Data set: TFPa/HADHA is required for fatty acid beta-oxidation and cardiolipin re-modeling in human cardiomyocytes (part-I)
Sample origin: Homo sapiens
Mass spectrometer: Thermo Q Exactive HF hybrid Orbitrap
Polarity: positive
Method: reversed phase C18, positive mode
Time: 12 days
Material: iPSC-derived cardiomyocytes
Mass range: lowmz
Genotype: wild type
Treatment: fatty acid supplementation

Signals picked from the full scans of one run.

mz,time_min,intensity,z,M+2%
218.121,0.03,1.8e5,-,-
131.163,0.11,4.1e5,-,-
141.000,0.17,2.2e6,-,-
214.101,0.17,5.6e5,-,-
163.133,0.21,2.5e6,-,-
146.063,0.28,1.9e5,-,-
211.194,0.37,2.3e5,-,-
225.209,0.37,2.1e5,-,-
163.133,0.37,2.4e6,-,-
371.240,0.37,2.1e5,-,-
258.110,0.38,2.0e6,1,-
280.092,0.38,9.8e5,-,-
159.027,0.38,7.0e5,-,-
169.058,0.38,5.3e5,-,-
273.207,0.38,3.7e5,2,-
216.923,0.38,3.5e5,-,-
140.068,0.38,3.3e5,-,-
272.199,0.38,3.0e5,-,-
191.040,0.38,2.2e5,-,-
185.115,0.39,6.6e5,-,-
296.066,0.39,6.0e5,-,-
182.081,0.39,6.0e5,-,-
214.102,0.39,5.3e5,-,-
262.165,0.39,4.7e5,-,-
218.151,0.39,2.8e5,-,-
164.128,0.39,2.2e5,-,-
150.112,0.39,2.1e5,-,-
218.138,0.40,2.0e6,1,-
137.046,0.40,1.5e6,1,-
265.112,0.40,1.2e6,1,-
226.951,0.40,1.0e6,-,-
147.076,0.40,7.8e5,-,-
134.117,0.40,7.0e5,-,-
130.050,0.40,6.3e5,1,-
229.155,0.40,6.0e5,-,-
365.301,0.40,5.8e5,1,-
242.925,0.40,5.6e5,-,-
252.045,0.40,5.6e5,-,-
176.066,0.40,5.2e5,-,-
185.165,0.40,4.8e5,-,-
